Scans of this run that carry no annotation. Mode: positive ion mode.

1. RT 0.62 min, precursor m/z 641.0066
125.995   34 | 224.976   33 | 236.147   29 | 455.980   48 | 481.065   33 |
482.372   38 | 508.177   32 | 518.006   45 | 527.311   32 | 589.696   30 |
601.982   32 | 602.026   100 | 622.048   37 | 638.660   31

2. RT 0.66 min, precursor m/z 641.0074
373.975   15 | 375.009   20 | 412.907   15 | 453.995   14 | 458.931   14 |
463.059   14 | 467.030   17 | 517.909   13 | 520.298   13 | 573.880   14 |
596.864   12 | 602.024   32 | 622.030   17 | 641.002   100

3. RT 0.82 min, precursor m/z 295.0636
161.133   9 | 165.072   10 | 171.001   10 | 189.967   10 | 200.958   10 |
236.023   14 | 240.808   10 | 254.037   11 | 267.021   9 | 270.032   12 |
272.048   100 | 273.054   10 | 277.084   10 | 290.060   45

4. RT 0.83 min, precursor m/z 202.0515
119.972   12 | 121.854   6 | 122.094   100 | 123.035   4 | 140.103   17 |
162.988   3 | 164.962   4 | 183.915   8 | 184.964   5 | 191.063   5 |
197.014   6 | 202.053   26

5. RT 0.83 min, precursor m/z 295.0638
161.849   9 | 162.986   9 | 185.044   15 | 185.075   8 | 218.016   10 |
225.957   9 | 254.034   18 | 270.031   9 | 272.048   100 | 273.052   24 |
287.794   9 | 290.031   11 | 290.059   24 | 295.064   44

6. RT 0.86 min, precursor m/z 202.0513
116.973   3 | 119.973   17 | 122.063   3 | 122.094   100 | 123.095   3 |
126.053   3 | 137.980   3 | 140.105   12 | 141.075   3 | 193.995   2 |
197.009   3 | 202.050   23

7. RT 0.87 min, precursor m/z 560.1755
83.085   8 | 122.095   24 | 140.105   12 | 202.052   100 | 203.055   11 |
204.053   5 | 220.062   50 | 221.066   5 | 301.155   5 | 381.109   22 |
382.110   4 | 383.103   5 | 432.122   4 | 437.511   4

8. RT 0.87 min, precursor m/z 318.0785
153.948   10 | 172.041   12 | 218.015   10 | 236.022   11 | 254.033   9 |
272.044   82 | 290.056   34 | 293.027   16 | 295.064   100 | 310.987   8 |
311.035   8 | 313.076   32 | 314.080   12 | 318.075   9

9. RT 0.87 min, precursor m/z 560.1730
84.085   7 | 122.093   31 | 123.098   7 | 170.974   10 | 202.053   100 |
203.049   10 | 205.049   10 | 220.062   34 | 222.065   8 | 309.975   9 |
351.017   7 | 381.110   41 | 442.977   10 | 536.035   8

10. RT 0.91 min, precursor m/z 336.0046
83.084   100 | 130.084   23 | 163.038   33 | 188.988   23 | 203.140   32 |
208.086   28 | 231.992   27 | 235.937   24 | 236.932   28 | 242.080   27 |
271.885   43 | 300.116   26 | 305.030   26 | 312.027   24

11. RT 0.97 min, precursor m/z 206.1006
110.976   3 | 118.063   10 | 130.066   2 | 132.080   3 | 143.079   2 |
144.079   12 | 145.085   3 | 146.060   47 | 147.063   9 | 159.092   13 |
169.938   2 | 188.072   100 | 189.072   18 | 202.974   2

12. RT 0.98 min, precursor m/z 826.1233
188.066   19 | 203.057   11 | 205.053   9 | 205.097   18 | 352.907   8 |
384.464   8 | 540.018   14 | 551.694   9 | 553.921   8 | 569.517   9 |
595.547   10 | 622.026   100 | 742.031   10 | 747.003   12

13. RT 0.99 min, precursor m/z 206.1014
118.064   8 | 130.063   9 | 132.082   4 | 142.065   5 | 144.077   10 |
146.060   56 | 147.061   5 | 159.086   6 | 170.061   6 | 174.000   3 |
178.023   3 | 188.027   3 | 188.071   100 | 189.075   7

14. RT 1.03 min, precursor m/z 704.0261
218.938   4 | 290.878   5 | 371.071   7 | 382.028   4 | 442.783   6 |
540.014   8 | 547.640   5 | 556.905   5 | 622.034   8 | 624.031   7 |
641.809   9 | 644.010   100 | 645.013   11 | 685.976   5

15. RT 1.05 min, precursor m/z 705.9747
357.018   6 | 376.154   6 | 479.486   6 | 489.107   7 | 601.309   6 |
619.193   6 | 622.038   8 | 636.971   6 | 643.862   7 | 643.912   7 |
644.008   100 | 645.018   8 | 685.987   7 | 705.983   34

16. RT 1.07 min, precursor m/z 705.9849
200.985   5 | 334.030   6 | 342.966   5 | 352.336   5 | 358.955   5 |
373.857   6 | 451.425   6 | 535.166   8 | 602.004   13 | 644.008   100 |
645.007   31 | 685.991   6 | 686.016   9 | 705.984   23

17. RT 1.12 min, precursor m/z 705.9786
101.068   8 | 206.978   8 | 296.942   6 | 411.801   6 | 555.340   9 |
577.404   8 | 582.025   8 | 597.980   6 | 602.024   12 | 622.021   8 |
642.089   8 | 644.011   100 | 645.013   36 | 698.902   12

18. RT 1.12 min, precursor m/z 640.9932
286.949   23 | 328.990   25 | 331.965   33 | 388.802   32 | 417.170   24 |
496.962   28 | 518.007   27 | 532.296   31 | 541.881   26 | 542.004   46 |
557.920   25 | 582.034   27 | 602.021   100 | 604.394   43

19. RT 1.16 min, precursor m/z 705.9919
245.994   7 | 327.972   7 | 425.305   10 | 486.900   7 | 538.020   13 |
550.438   9 | 574.002   11 | 591.399   8 | 601.917   8 | 602.025   26 |
644.010   100 | 645.020   12 | 647.036   11 | 705.983   45

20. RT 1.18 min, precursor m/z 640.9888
169.955   32 | 231.019   36 | 268.855   33 | 286.913   32 | 288.945   36 |
312.922   34 | 349.898   32 | 354.906   38 | 359.211   37 | 430.177   32 |
449.022   43 | 518.035   38 | 562.020   45 | 602.028   100

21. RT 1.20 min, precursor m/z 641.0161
206.979   61 | 318.806   57 | 381.982   52 | 415.972   70 | 427.028   52 |
444.887   52 | 501.986   85 | 527.155   100 | 541.021   57 | 588.447   54 |
594.947   57 | 601.655   59 | 602.054   67 | 609.041   63

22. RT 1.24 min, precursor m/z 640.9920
182.970   31 | 307.036   31 | 341.250   39 | 347.969   33 | 391.083   30 |
439.970   33 | 447.346   33 | 455.991   30 | 519.991   34 | 540.008   34 |
584.243   31 | 601.966   37 | 602.029   100 | 622.042   34

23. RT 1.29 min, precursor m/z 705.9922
84.960   5 | 207.036   7 | 241.139   5 | 329.222   5 | 398.917   6 |
407.065   6 | 447.336   7 | 602.029   10 | 622.033   8 | 623.051   7 |
644.014   100 | 645.007   12 | 698.015   11 | 705.986   34

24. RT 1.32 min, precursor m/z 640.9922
254.925   25 | 353.801   34 | 363.054   25 | 397.892   24 | 412.260   24 |
430.905   26 | 463.450   25 | 481.279   30 | 517.995   24 | 552.545   31 |
599.723   25 | 602.020   100 | 603.048   39 | 622.026   28

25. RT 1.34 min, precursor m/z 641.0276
251.075   38 | 292.944   41 | 295.004   39 | 304.182   38 | 357.046   54 |
389.087   42 | 483.061   46 | 506.862   44 | 551.573   44 | 593.326   42 |
597.828   48 | 602.007   100 | 603.020   46 | 610.828   51

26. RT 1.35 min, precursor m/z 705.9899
220.878   10 | 320.656   9 | 333.050   7 | 471.944   10 | 518.001   11 |
555.519   8 | 582.625   8 | 602.018   10 | 621.934   9 | 644.012   100 |
645.012   13 | 693.689   8 | 697.976   8 | 705.992   35

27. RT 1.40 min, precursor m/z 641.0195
164.957   18 | 192.866   21 | 252.932   17 | 393.971   23 | 431.178   20 |
464.230   21 | 478.457   18 | 559.079   17 | 574.935   17 | 589.589   20 |
601.983   18 | 602.024   100 | 622.736   17 | 637.973   26

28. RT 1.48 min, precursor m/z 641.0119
132.926   22 | 252.906   22 | 257.030   22 | 272.833   33 | 318.717   28 |
340.965   27 | 361.873   30 | 374.940   32 | 473.041   26 | 502.039   23 |
541.984   34 | 562.978   32 | 602.024   100 | 604.012   23

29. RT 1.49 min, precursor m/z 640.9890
239.075   24 | 242.985   44 | 263.976   26 | 309.010   29 | 327.048   23 |
341.962   26 | 408.958   53 | 497.990   44 | 565.274   34 | 582.030   52 |
602.029   100 | 603.035   26 | 618.439   24 | 624.770   23

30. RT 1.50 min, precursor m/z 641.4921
290.927   25 | 337.127   26 | 395.816   26 | 418.809   25 | 455.983   23 |
491.068   29 | 517.993   29 | 521.151   23 | 534.892   34 | 542.017   28 |
561.016   25 | 568.384   24 | 590.949   24 | 602.021   100

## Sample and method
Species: Homo sapiens
Mass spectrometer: impact
This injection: method: C18 reverse phase, ESI positive, Maxis Impact HD; extract: ethanol-water (9:1); material: feces; clinical group: healthy; time: day 24
Project: Malawi Legume Study
Tags: Stool, metabolomics
Repository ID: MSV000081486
